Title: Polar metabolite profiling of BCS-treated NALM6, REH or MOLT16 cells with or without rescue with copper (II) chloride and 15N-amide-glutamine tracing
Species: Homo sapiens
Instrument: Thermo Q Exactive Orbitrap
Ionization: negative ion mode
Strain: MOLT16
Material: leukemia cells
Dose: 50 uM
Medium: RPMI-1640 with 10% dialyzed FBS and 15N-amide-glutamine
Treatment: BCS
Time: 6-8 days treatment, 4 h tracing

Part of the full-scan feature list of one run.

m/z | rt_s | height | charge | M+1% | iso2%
153.990 | 315 | 1.9e6 | - | - | -
198.015 | 315 | 1.9e6 | - | - | -
147.016 | 315 | 1.8e6 | - | - | -
76.748 | 315 | 1.3e6 | - | - | -
257.944 | 317 | 2.0e6 | - | - | -
795.938 | 317 | 1.9e6 | - | - | -
258.872 | 317 | 1.5e6 | - | - | -
306.841 | 317 | 1.2e6 | - | - | -
261.222 | 318 | 1.0e6 | - | - | -
247.978 | 318 | 1.8e6 | - | - | -
126.988 | 318 | 1.5e6 | - | - | -
258.012 | 320 | 2.3e6 | - | - | -
274.001 | 320 | 1.8e6 | - | - | -
258.020 | 320 | 1.7e6 | - | - | -
141.987 | 320 | 1.6e6 | - | - | -
108.005 | 321 | 2.0e6 | - | - | -
259.869 | 321 | 1.7e6 | - | - | -
261.990 | 323 | 2.2e6 | - | - | -
258.875 | 323 | 2.1e6 | - | - | -
227.012 | 323 | 1.8e6 | - | - | -
396.179 | 323 | 1.5e6 | - | - | -
263.972 | 324 | 1.3e6 | - | - | -
219.983 | 326 | 1.5e6 | - | - | -
259.966 | 326 | 1.2e6 | - | - | -
394.916 | 327 | 1.5e6 | - | - | -
246.970 | 327 | 1.5e6 | - | - | -
396.176 | 327 | 1.4e6 | - | - | -
147.016 | 330 | 2.0e6 | - | - | -
310.978 | 330 | 1.5e6 | - | - | -
306.844 | 331 | 2.2e6 | - | - | -
309.994 | 331 | 1.9e6 | - | - | -
154.995 | 331 | 1.7e6 | - | - | -
205.983 | 333 | 1.9e6 | - | - | -
259.964 | 333 | 1.8e6 | - | - | -
259.966 | 333 | 1.7e6 | - | - | -
307.130 | 333 | 1.7e6 | - | - | -
274.001 | 333 | 1.1e6 | - | - | -
176.985 | 334 | 2.3e6 | - | - | -
76.748 | 334 | 1.5e6 | - | - | -
306.841 | 335 | 1.3e6 | - | - | -
261.222 | 335 | 1.1e6 | - | - | -
243.991 | 337 | 1.6e6 | - | - | -
302.015 | 337 | 1.4e6 | - | - | -
263.972 | 337 | 1.2e6 | - | - | -
140.992 | 339 | 1.6e6 | - | - | -
247.978 | 339 | 1.5e6 | - | - | -
82.996 | 340 | 2.3e6 | - | - | -
215.988 | 340 | 1.7e6 | - | - | -
258.016 | 340 | 1.3e6 | - | - | -
229.976 | 342 | 1.8e6 | - | - | -
230.996 | 342 | 1.8e6 | - | - | -
244.008 | 342 | 1.4e6 | - | - | -
156.003 | 342 | 1.4e6 | - | - | -
258.030 | 342 | 1.4e6 | - | - | -
230.080 | 342 | 1.4e6 | - | - | -
302.015 | 342 | 1.2e6 | - | - | -
259.869 | 342 | 1.2e6 | - | - | -
310.978 | 342 | 1.1e6 | - | - | -
126.988 | 343 | 1.5e6 | - | - | -
260.095 | 343 | 1.2e6 | - | - | -
153.990 | 344 | 1.7e6 | - | - | -
259.094 | 344 | 1.3e6 | - | - | -
259.967 | 344 | 1.2e6 | - | - | -
394.880 | 344 | 1.2e6 | - | - | -
394.916 | 344 | 9.8e5 | - | - | -
396.176 | 344 | 9.7e5 | - | - | -
259.960 | 344 | 9.7e5 | - | - | -
257.938 | 346 | 1.7e6 | - | - | -
182.996 | 346 | 1.7e6 | - | - | -
198.987 | 346 | 1.2e6 | - | - | -
262.978 | 346 | 9.8e5 | - | - | -
382.966 | 346 | 8.8e5 | - | - | -
339.084 | 346 | 8.3e5 | - | - | -
260.089 | 346 | 7.3e5 | - | - | -
259.097 | 346 | 7.2e5 | - | - | -
299.035 | 347 | 1.5e6 | - | - | -
261.991 | 347 | 1.4e6 | - | - | -
306.843 | 347 | 7.7e5 | - | - | -
212.019 | 349 | 1.4e6 | - | - | -
184.024 | 349 | 1.3e6 | - | - | -
310.978 | 350 | 5.1e5 | - | - | -
257.956 | 350 | 1.4e6 | - | - | -
259.869 | 350 | 6.3e5 | - | - | -
246.006 | 350 | 6.1e5 | - | - | -
243.991 | 350 | 5.8e5 | - | - | -
228.009 | 350 | 5.5e5 | - | - | -
89.025 | 352 | 2.3e6 | - | - | -
183.001 | 352 | 2.2e6 | - | - | -
138.970 | 352 | 1.2e6 | - | - | -
258.020 | 352 | 1.2e6 | - | - | -
259.972 | 352 | 1.2e6 | - | - | -
353.975 | 352 | 1.0e6 | - | - | -
201.998 | 352 | 6.7e5 | - | - | -
263.972 | 352 | 5.6e5 | - | - | -
94.996 | 353 | 2.1e6 | - | - | -
395.182 | 353 | 1.8e6 | - | - | -
255.234 | 353 | 9.5e5 | - | - | -
229.999 | 353 | 9.1e5 | - | - | -
259.966 | 353 | 6.9e5 | - | - | -
106.997 | 355 | 2.1e6 | - | - | -
165.998 | 355 | 1.2e6 | - | - | -
258.025 | 355 | 9.9e5 | - | - | -
274.001 | 356 | 1.7e6 | - | - | -
625.950 | 356 | 1.5e6 | - | - | -
307.004 | 356 | 1.5e6 | - | - | -
286.972 | 356 | 6.5e5 | - | - | -
188.985 | 356 | 1.0e6 | - | - | -
247.978 | 356 | 7.6e5 | - | - | -
381.990 | 356 | 6.8e5 | - | - | -
152.986 | 357 | 1.3e6 | - | - | -
87.997 | 357 | 1.0e6 | - | - | -
259.966 | 357 | 4.5e5 | - | - | -
306.968 | 359 | 1.6e6 | - | - | -
213.983 | 359 | 1.3e6 | - | - | -
205.975 | 359 | 1.1e6 | - | - | -
233.978 | 359 | 8.1e5 | - | - | -
245.972 | 359 | 7.8e5 | - | - | -
270.043 | 359 | 5.8e5 | - | - | -
242.177 | 359 | 5.7e5 | - | - | -
152.986 | 360 | 1.1e6 | - | - | -
126.988 | 360 | 9.8e5 | - | - | -
168.047 | 360 | 7.5e5 | - | - | -
395.760 | 360 | 5.4e5 | - | - | -
310.978 | 360 | 4.2e5 | - | - | -
321.985 | 362 | 1.8e6 | - | - | -
427.941 | 362 | 1.8e6 | - | - | -
395.008 | 362 | 1.5e6 | - | - | -
428.933 | 362 | 1.2e6 | - | - | -
395.015 | 362 | 1.2e6 | - | - | -
379.979 | 362 | 9.7e5 | - | - | -
436.046 | 362 | 5.2e5 | - | - | -
154.998 | 363 | 1.5e6 | - | - | -
395.995 | 363 | 1.2e6 | - | - | -
152.987 | 363 | 9.4e5 | - | - | -
175.983 | 363 | 8.6e5 | - | - | -
243.991 | 363 | 8.5e5 | - | - | -
333.043 | 363 | 3.9e5 | - | - | -
230.996 | 364 | 2.9e5 | - | - | -
261.990 | 365 | 7.9e5 | - | - | -
286.972 | 365 | 5.3e5 | - | - | -
233.987 | 365 | 4.3e5 | - | - | -
258.088 | 366 | 1.6e6 | - | - | -
87.996 | 366 | 8.0e5 | - | - | -
203.084 | 366 | 5.9e5 | - | - | -
381.990 | 366 | 5.4e5 | - | - | -
207.983 | 366 | 5.3e5 | - | - | -
394.752 | 367 | 1.3e6 | - | - | -
410.961 | 367 | 4.1e5 | - | - | -
242.177 | 368 | 4.3e5 | - | - | -
587.997 | 369 | 3.2e5 | - | - | -
257.960 | 369 | 1.1e6 | - | - | -
87.997 | 369 | 6.6e5 | - | - | -
137.037 | 369 | 3.1e5 | - | - | -
259.869 | 369 | 2.9e5 | - | - | -
263.973 | 369 | 2.8e5 | - | - | -
391.034 | 370 | 1.5e6 | - | - | -
259.971 | 370 | 6.7e5 | - | - | -
230.996 | 370 | 2.9e5 | - | - | -
366.987 | 370 | 2.8e5 | - | - | -
184.024 | 371 | 6.2e5 | - | - | -
205.975 | 371 | 5.9e5 | - | - | -
246.006 | 371 | 5.7e5 | - | - | -
168.014 | 371 | 5.4e5 | - | - | -
132.058 | 372 | 1.2e6 | - | - | -
188.985 | 372 | 5.3e5 | - | - | -
394.923 | 373 | 2.0e6 | - | - | -
277.996 | 373 | 1.9e6 | - | - | -
321.985 | 373 | 1.8e6 | - | - | -
395.168 | 373 | 1.8e6 | - | - | -
307.001 | 373 | 7.6e5 | - | - | -
154.059 | 373 | 6.9e5 | - | - | -
135.058 | 373 | 6.0e5 | - | - | -
258.028 | 373 | 4.1e5 | - | - | -
293.176 | 373 | 3.1e5 | - | - | -
109.042 | 375 | 1.7e6 | - | - | -
94.996 | 375 | 1.1e6 | - | - | -
130.024 | 375 | 1.0e6 | - | - | -
98.025 | 375 | 6.9e5 | - | - | -
275.005 | 375 | 3.3e5 | - | - | -
259.964 | 375 | 3.1e5 | - | - | -
259.096 | 375 | 3.0e5 | - | - | -
278.984 | 376 | 1.8e6 | - | - | -
395.016 | 376 | 9.6e5 | - | - | -
91.030 | 376 | 8.9e5 | - | - | -
122.026 | 376 | 5.3e5 | - | - | -
154.049 | 376 | 4.5e5 | - | - | -
395.759 | 376 | 3.7e5 | - | - | -
260.092 | 376 | 3.2e5 | - | - | -
594.979 | 378 | 1.8e6 | - | - | -
625.951 | 378 | 9.9e5 | - | - | -
321.986 | 378 | 9.3e5 | - | - | -
347.027 | 378 | 7.7e5 | - | - | -
140.992 | 378 | 4.6e5 | - | - | -
307.131 | 378 | 3.8e5 | - | - | -
309.994 | 378 | 2.5e5 | - | - | -
258.978 | 379 | 1.1e6 | - | - | -
257.869 | 379 | 9.5e5 | 1 | 30 | 20
115.005 | 379 | 4.9e5 | - | - | -
263.972 | 379 | 2.7e5 | - | - | -
247.978 | 379 | 2.3e5 | - | - | -
153.994 | 381 | 1.9e6 | - | - | -
83.014 | 381 | 1.0e6 | - | - | -
336.021 | 381 | 8.7e5 | - | - | -
71.014 | 381 | 8.3e5 | - | - | -
258.088 | 381 | 8.2e5 | - | - | -
154.059 | 381 | 6.6e5 | - | - | -
174.014 | 381 | 5.6e5 | - | - | -
234.035 | 381 | 5.5e5 | - | - | -
368.010 | 381 | 4.5e5 | - | - | -
120.058 | 381 | 3.8e5 | - | - | -
383.047 | 381 | 3.8e5 | - | - | -
258.009 | 381 | 3.2e5 | - | - | -
246.986 | 381 | 2.8e5 | - | - | -
85.030 | 382 | 2.3e6 | - | - | -
145.016 | 382 | 2.2e6 | - | - | -
102.020 | 382 | 1.5e6 | - | - | -
226.009 | 382 | 8.3e5 | - | - | -
137.106 | 382 | 7.5e5 | - | - | -
121.031 | 382 | 5.5e5 | - | - | -
167.990 | 382 | 5.2e5 | - | - | -
228.997 | 382 | 4.6e5 | - | - | -
165.042 | 382 | 4.6e5 | - | - | -
157.125 | 382 | 4.5e5 | - | - | -
148.045 | 382 | 4.2e5 | - | - | -
152.986 | 384 | 9.7e5 | - | - | -
126.988 | 384 | 7.4e5 | - | - | -
137.037 | 384 | 5.2e5 | - | - | -
395.023 | 384 | 5.1e5 | - | - | -
183.989 | 384 | 3.9e5 | - | - | -
154.983 | 384 | 3.7e5 | - | - | -
88.107 | 384 | 3.5e5 | - | - | -
443.097 | 384 | 3.3e5 | - | - | -
88.988 | 384 | 3.3e5 | - | - | -
257.956 | 384 | 3.1e5 | - | - | -
257.948 | 384 | 2.9e5 | - | - | -
262.978 | 384 | 2.3e5 | - | - | -
351.012 | 385 | 2.0e6 | - | - | -
625.950 | 385 | 1.7e6 | - | - | -
277.944 | 385 | 1.5e6 | - | - | -
258.092 | 385 | 1.4e6 | - | - | -
245.972 | 385 | 1.1e6 | - | - | -
416.948 | 385 | 1.1e6 | - | - | -
408.047 | 385 | 9.7e5 | - | - | -
410.961 | 385 | 7.1e5 | - | - | -
242.177 | 385 | 5.0e5 | - | - | -
337.014 | 385 | 5.0e5 | - | - | -
289.038 | 385 | 4.9e5 | - | - | -
426.955 | 385 | 3.7e5 | - | - | -
395.761 | 385 | 3.2e5 | - | - | -
316.040 | 385 | 2.6e5 | - | - | -
394.878 | 385 | 2.3e5 | - | - | -
261.222 | 385 | 1.6e5 | - | - | -
87.997 | 385 | 1.2e6 | - | - | -
390.038 | 385 | 1.1e6 | - | - | -
813.924 | 385 | 1.1e6 | - | - | -
307.004 | 385 | 8.3e5 | - | - | -
394.923 | 385 | 7.9e5 | - | - | -
776.960 | 385 | 6.6e5 | - | - | -
365.995 | 385 | 6.1e5 | - | - | -
307.129 | 385 | 4.1e5 | - | - | -
74.025 | 385 | 3.7e5 | - | - | -
399.960 | 385 | 3.2e5 | - | - | -
233.978 | 385 | 3.1e5 | - | - | -
378.970 | 385 | 2.9e5 | - | - | -
271.035 | 385 | 2.1e5 | - | - | -
395.941 | 386 | 9.3e5 | - | - | -
321.985 | 386 | 8.4e5 | - | - | -
395.061 | 386 | 2.1e5 | - | - | -
257.960 | 387 | 3.9e5 | - | - | -
368.010 | 387 | 3.5e5 | - | - | -
369.003 | 387 | 2.4e5 | - | - | -
353.008 | 388 | 1.9e5 | - | - | -
168.014 | 388 | 5.4e5 | - | - | -
243.991 | 388 | 4.8e5 | - | - | -
258.012 | 388 | 3.1e5 | - | - | -
105.021 | 388 | 3.0e5 | - | - | -
321.985 | 389 | 6.8e5 | - | - | -
87.996 | 389 | 5.6e5 | - | - | -
258.004 | 389 | 3.5e5 | - | - | -
129.032 | 389 | 3.4e5 | - | - | -
310.978 | 389 | 2.6e5 | - | - | -
243.985 | 389 | 2.6e5 | - | - | -
153.994 | 391 | 1.3e6 | - | - | -
121.001 | 391 | 8.8e5 | - | - | -
259.971 | 391 | 4.3e5 | - | - | -
246.006 | 391 | 1.6e5 | - | - | -
812.922 | 392 | 1.9e6 | - | - | -
394.923 | 392 | 8.2e5 | - | - | -
94.996 | 392 | 4.6e5 | - | - | -
164.019 | 392 | 3.2e5 | - | - | -
225.998 | 392 | 2.8e5 | - | - | -
409.044 | 393 | 1.4e6 | - | - | -
408.047 | 393 | 2.9e5 | - | - | -
293.177 | 393 | 2.8e5 | - | - | -
321.986 | 394 | 2.2e6 | - | - | -
394.751 | 394 | 1.8e6 | 1 | 21 | -
151.982 | 394 | 1.8e6 | - | - | -
87.997 | 394 | 1.6e6 | - | - | -
153.994 | 394 | 1.5e6 | - | - | -
278.984 | 394 | 1.1e6 | - | - | -
152.987 | 394 | 9.9e5 | - | - | -
587.996 | 394 | 9.1e5 | - | - | -
395.015 | 394 | 8.7e5 | - | - | -
246.024 | 394 | 7.8e5 | - | - | -
88.107 | 394 | 6.9e5 | - | - | -
270.043 | 394 | 6.9e5 | - | - | -
378.970 | 394 | 5.8e5 | - | - | -
189.993 | 394 | 5.8e5 | - | - | -
584.978 | 394 | 5.2e5 | - | - | -
165.042 | 394 | 4.9e5 | - | - | -
84.333 | 394 | 4.4e5 | - | - | -
396.178 | 394 | 4.2e5 | - | - | -
366.987 | 394 | 4.1e5 | - | - | -
167.989 | 394 | 3.8e5 | - | - | -
244.008 | 394 | 3.8e5 | - | - | -
306.840 | 394 | 3.7e5 | - | - | -
626.953 | 394 | 3.7e5 | - | - | -
443.097 | 394 | 3.6e5 | - | - | -
123.988 | 394 | 3.2e5 | - | - | -
595.985 | 394 | 2.9e5 | - | - | -
243.991 | 394 | 2.9e5 | - | - | -
228.008 | 394 | 2.8e5 | - | - | -
399.960 | 394 | 2.7e5 | - | - | -
166.016 | 394 | 2.6e5 | - | - | -
151.995 | 394 | 2.4e5 | - | - | -
394.909 | 395 | 3.5e5 | - | - | -
294.994 | 395 | 3.3e5 | - | - | -
408.059 | 395 | 3.1e5 | - | - | -
394.885 | 395 | 3.0e5 | - | - | -
271.036 | 395 | 3.0e5 | - | - | -
233.156 | 395 | 2.9e5 | - | - | -
123.017 | 397 | 4.8e5 | - | - | -
229.978 | 397 | 3.9e5 | - | - | -
165.998 | 397 | 2.8e5 | - | - | -
369.003 | 397 | 2.7e5 | - | - | -
225.998 | 397 | 2.2e5 | - | - | -
137.106 | 398 | 3.1e5 | - | - | -
257.964 | 398 | 3.0e5 | - | - | -
150.003 | 398 | 2.4e5 | - | - | -
171.141 | 400 | 2.4e5 | - | - | -
123.996 | 400 | 1.9e5 | - | - | -
605.004 | 400 | 1.9e5 | - | - | -
85.005 | 400 | 1.8e5 | - | - | -
236.999 | 400 | 1.7e5 | - | - | -
814.918 | 401 | 4.9e5 | - | - | -
156.014 | 401 | 2.8e5 | - | - | -
199.023 | 401 | 2.3e5 | - | - | -
213.080 | 401 | 2.2e5 | - | - | -
144.004 | 401 | 1.7e5 | - | - | -
394.916 | 402 | 1.7e5 | - | - | -
409.044 | 403 | 1.0e6 | 1 | 18 | -
761.967 | 403 | 4.7e5 | - | - | -
154.964 | 403 | 4.2e5 | - | - | -
273.006 | 403 | 3.8e5 | - | - | -
408.047 | 403 | 3.3e5 | - | - | -
258.094 | 403 | 3.1e5 | - | - | -
289.038 | 403 | 2.6e5 | - | - | -
214.011 | 403 | 2.0e5 | - | - | -
111.022 | 403 | 1.9e5 | - | - | -
443.095 | 403 | 1.8e5 | - | - | -
106.997 | 404 | 7.5e5 | - | - | -
321.985 | 404 | 2.9e5 | - | - | -
161.011 | 404 | 2.5e5 | - | - | -
245.031 | 404 | 2.1e5 | - | - | -
286.920 | 404 | 1.9e5 | - | - | -
472.944 | 404 | 1.8e5 | - | - | -
189.005 | 404 | 1.8e5 | - | - | -
92.026 | 405 | 2.0e5 | - | - | -
277.010 | 407 | 1.0e6 | - | - | -
395.169 | 407 | 7.5e5 | - | - | -
246.024 | 407 | 7.5e5 | - | - | -
316.040 | 407 | 6.5e5 | - | - | -
226.998 | 407 | 5.7e5 | - | - | -
106.997 | 407 | 5.4e5 | - | - | -
436.046 | 407 | 5.2e5 | - | - | -
584.978 | 407 | 4.8e5 | - | - | -
84.333 | 407 | 4.2e5 | - | - | -
110.026 | 407 | 3.6e5 | - | - | -
363.038 | 407 | 3.0e5 | - | - | -
277.019 | 407 | 2.9e5 | - | - | -
261.011 | 407 | 2.7e5 | - | - | -
427.941 | 407 | 2.0e5 | - | - | -
382.982 | 407 | 2.0e5 | - | - | -
458.904 | 407 | 1.8e5 | - | - | -
373.022 | 407 | 1.7e5 | - | - | -
246.019 | 407 | 1.7e5 | - | - | -
333.043 | 407 | 1.7e5 | - | - | -
258.024 | 408 | 2.5e5 | - | - | -
143.109 | 410 | 3.6e5 | - | - | -
608.976 | 410 | 2.4e5 | 1 | 21 | -
428.933 | 410 | 2.1e5 | - | - | -
130.043 | 410 | 1.9e5 | - | - | -
80.965 | 410 | 1.5e5 | - | - | -
219.177 | 411 | 1.6e5 | - | - | -
369.003 | 411 | 1.6e5 | - | - | -
408.060 | 413 | 3.1e5 | - | - | -
277.944 | 413 | 2.6e5 | - | - | -
106.042 | 413 | 1.9e6 | - | - | -
316.040 | 413 | 5.9e5 | - | - | -
395.182 | 414 | 1.8e5 | - | - | -
